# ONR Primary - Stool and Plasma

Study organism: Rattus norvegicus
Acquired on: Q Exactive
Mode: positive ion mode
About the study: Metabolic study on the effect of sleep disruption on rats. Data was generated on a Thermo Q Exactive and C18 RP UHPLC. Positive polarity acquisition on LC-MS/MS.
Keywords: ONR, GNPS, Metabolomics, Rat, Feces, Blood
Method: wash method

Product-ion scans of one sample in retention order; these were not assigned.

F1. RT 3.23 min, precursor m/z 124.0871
**DOMINANT [over 60%]** 124.087
**TRACE [up to 5%]** 83.061

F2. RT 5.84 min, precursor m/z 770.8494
**DOMINANT [over 60%]** 158.964 226.952
**MAJOR [25 to 60%]** 90.977
**MINOR [5 to 25%]** 362.926 430.914
**TRACE [up to 5%]** 148.165 255.869

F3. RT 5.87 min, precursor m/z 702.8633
**DOMINANT [over 60%]** 226.952
**MAJOR [25 to 60%]** 90.977 158.964
**MINOR [5 to 25%]** 166.927 362.927
**TRACE [up to 5%]** 59.077 92.071

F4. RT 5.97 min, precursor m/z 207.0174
**DOMINANT [over 60%]** 115.964
**MAJOR [25 to 60%]** 133.975
**MINOR [5 to 25%]** 80.948 156.991 165.113 165.991 184.002
**TRACE [up to 5%]** 83.061 107.061 116.973 124.088 148.087

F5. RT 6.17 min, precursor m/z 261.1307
**DOMINANT [over 60%]** 261.131
**MINOR [5 to 25%]** 211.848 226.897 228.889 255.886 256.885

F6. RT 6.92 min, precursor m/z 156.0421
**DOMINANT [over 60%]** 72.938 113.964 156.042
**MAJOR [25 to 60%]** 90.948 131.974
**MINOR [5 to 25%]** 74.097 74.938 108.959 114.966 115.964 130.063 133.975
**TRACE [up to 5%]** 73.938 91.949 132.959 132.976

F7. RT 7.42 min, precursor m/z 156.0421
**DOMINANT [over 60%]** 113.964 156.042
**MAJOR [25 to 60%]** 72.938 131.974
**MINOR [5 to 25%]** 74.097 74.938 90.948 108.959 114.965 115.964 130.063 133.974
**TRACE [up to 5%]** 55.967 63.891 73.938 132.959 132.976

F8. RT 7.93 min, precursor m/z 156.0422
**DOMINANT [over 60%]** 113.964 156.042
**MAJOR [25 to 60%]** 72.938 131.975
**MINOR [5 to 25%]** 73.938 74.097 90.948 114.966 115.964 130.063 132.976 133.975
**TRACE [up to 5%]** 65.067 74.938 90.943 96.969 108.959

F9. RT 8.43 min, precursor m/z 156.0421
**DOMINANT [over 60%]** 72.938 113.964 156.042
**MAJOR [25 to 60%]** 131.974
**MINOR [5 to 25%]** 74.097 90.948 114.965 115.964 130.063 132.977 133.975
**TRACE [up to 5%]** 73.938 74.938 108.959 132.836 132.959 134.920 149.985

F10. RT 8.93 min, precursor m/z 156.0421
**DOMINANT [over 60%]** 113.964 156.042
**MAJOR [25 to 60%]** 72.938 131.974
**MINOR [5 to 25%]** 74.097 90.948 108.959 115.964 130.063 132.976 133.974
**TRACE [up to 5%]** 56.999 62.076 73.938 74.938 114.966 149.984 153.148

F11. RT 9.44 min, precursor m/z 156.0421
**DOMINANT [over 60%]** 72.938 113.964 156.042
**MAJOR [25 to 60%]** 131.974
**MINOR [5 to 25%]** 74.097 74.938 90.948 108.959 114.965 115.964 130.063 132.977 133.975
**TRACE [up to 5%]** 53.929 126.976

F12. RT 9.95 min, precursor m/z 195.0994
**DOMINANT [over 60%]** 135.044
**MAJOR [25 to 60%]** 58.066 113.964 131.974 136.048
**MINOR [5 to 25%]** 72.938 84.960 107.049 195.100
**TRACE [up to 5%]** 59.007 116.969 148.978

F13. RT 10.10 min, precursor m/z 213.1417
**DOMINANT [over 60%]** 213.142
**MAJOR [25 to 60%]** 145.043
**MINOR [5 to 25%]** 129.048 131.027 179.100 195.131 197.110
**TRACE [up to 5%]** 69.045 95.016 113.017 147.022 149.941 195.095 196.134

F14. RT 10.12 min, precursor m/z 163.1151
**DOMINANT [over 60%]** 113.964
**MAJOR [25 to 60%]** 72.938 131.974
**MINOR [5 to 25%]** 79.022 90.948 100.025 139.982 140.030 163.112
**TRACE [up to 5%]** 55.907 75.077 103.074 106.105 116.966 118.035 120.922 131.842 154.990

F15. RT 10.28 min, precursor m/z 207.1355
**DOMINANT [over 60%]** 115.964 207.136
**MAJOR [25 to 60%]** 84.960 133.975
**MINOR [5 to 25%]** 80.948 143.996 165.114 165.991 184.002 205.190

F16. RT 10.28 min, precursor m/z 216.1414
**DOMINANT [over 60%]** 216.141
**MINOR [5 to 25%]** 92.053 151.938 176.146
**TRACE [up to 5%]** 80.948 80.979 126.053 133.927 157.026

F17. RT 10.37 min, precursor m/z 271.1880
**DOMINANT [over 60%]** 271.188
**MINOR [5 to 25%]** 254.247
**TRACE [up to 5%]** 128.941 193.177 263.865 267.873

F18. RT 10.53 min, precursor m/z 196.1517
**DOMINANT [over 60%]** 113.964 131.974
**MAJOR [25 to 60%]** 91.058
**MINOR [5 to 25%]** 72.938 90.948 107.053 154.990 173.001 173.136
**TRACE [up to 5%]** 79.022 81.071 93.037 105.073 139.112 149.985

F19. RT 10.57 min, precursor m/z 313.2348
**DOMINANT [over 60%]** 313.235
**MINOR [5 to 25%]** 194.177
**TRACE [up to 5%]** 55.995 57.071 71.022 141.967 264.331

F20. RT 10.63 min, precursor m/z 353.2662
**DOMINANT [over 60%]** 353.266
**MINOR [5 to 25%]** 56.962 68.074 79.022 93.037 95.016 117.073 131.089 174.102 287.085

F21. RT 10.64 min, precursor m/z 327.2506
**DOMINANT [over 60%]** 95.016 327.248
**MINOR [5 to 25%]** 77.006 89.061 113.026 310.311
**TRACE [up to 5%]** 261.834

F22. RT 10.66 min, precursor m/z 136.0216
**DOMINANT [over 60%]** 136.022
**TRACE [up to 5%]** 54.035 67.000 71.977 81.070 93.070 94.066 95.061 95.086 103.896 107.086 109.076 111.021

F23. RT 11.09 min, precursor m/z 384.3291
**DOMINANT [over 60%]** 384.329
**MINOR [5 to 25%]** 92.053 119.028 160.944 236.811

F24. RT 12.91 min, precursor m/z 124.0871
**DOMINANT [over 60%]** 124.087
**TRACE [up to 5%]** 68.062

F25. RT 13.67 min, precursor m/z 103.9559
**DOMINANT [over 60%]** 62.930
**TRACE [up to 5%]** 62.987 76.028

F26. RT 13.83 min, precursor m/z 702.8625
**DOMINANT [over 60%]** 226.951
**MAJOR [25 to 60%]** 90.977 158.964
**MINOR [5 to 25%]** 294.938 362.927
**TRACE [up to 5%]** 90.920 95.016 127.989 151.071 345.921 374.096 387.967 468.704 512.948 570.684 661.120

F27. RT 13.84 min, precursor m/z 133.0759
**DOMINANT [over 60%]** 64.928 123.965
**MINOR [5 to 25%]** 62.930 105.954 133.076
**TRACE [up to 5%]** 82.938 110.060 122.970

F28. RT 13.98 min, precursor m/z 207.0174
**DOMINANT [over 60%]** 115.964
**MAJOR [25 to 60%]** 133.975
**MINOR [5 to 25%]** 156.990 165.991 184.002
**TRACE [up to 5%]** 80.948 107.061 116.973 124.087 148.086 165.114

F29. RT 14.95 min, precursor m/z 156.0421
**DOMINANT [over 60%]** 72.938 113.964 131.974 156.042
**MAJOR [25 to 60%]** 90.948
**MINOR [5 to 25%]** 74.097 74.938 114.966 115.964 130.063 132.976 133.975
**TRACE [up to 5%]** 73.938 108.959 132.959 149.985

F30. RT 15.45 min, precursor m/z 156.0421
**DOMINANT [over 60%]** 72.938 113.964 131.974 156.042
**MAJOR [25 to 60%]** 90.948
**MINOR [5 to 25%]** 73.938 74.097 74.938 108.959 114.966 115.964 130.063 132.976 133.974
**TRACE [up to 5%]** 92.948 105.986

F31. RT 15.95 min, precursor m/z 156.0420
**DOMINANT [over 60%]** 72.938 113.964 131.974 156.042
**MINOR [5 to 25%]** 73.938 74.097 74.938 90.948 108.959 114.966 115.964 130.063 132.977 133.975
**TRACE [up to 5%]** 91.948 92.949 96.969
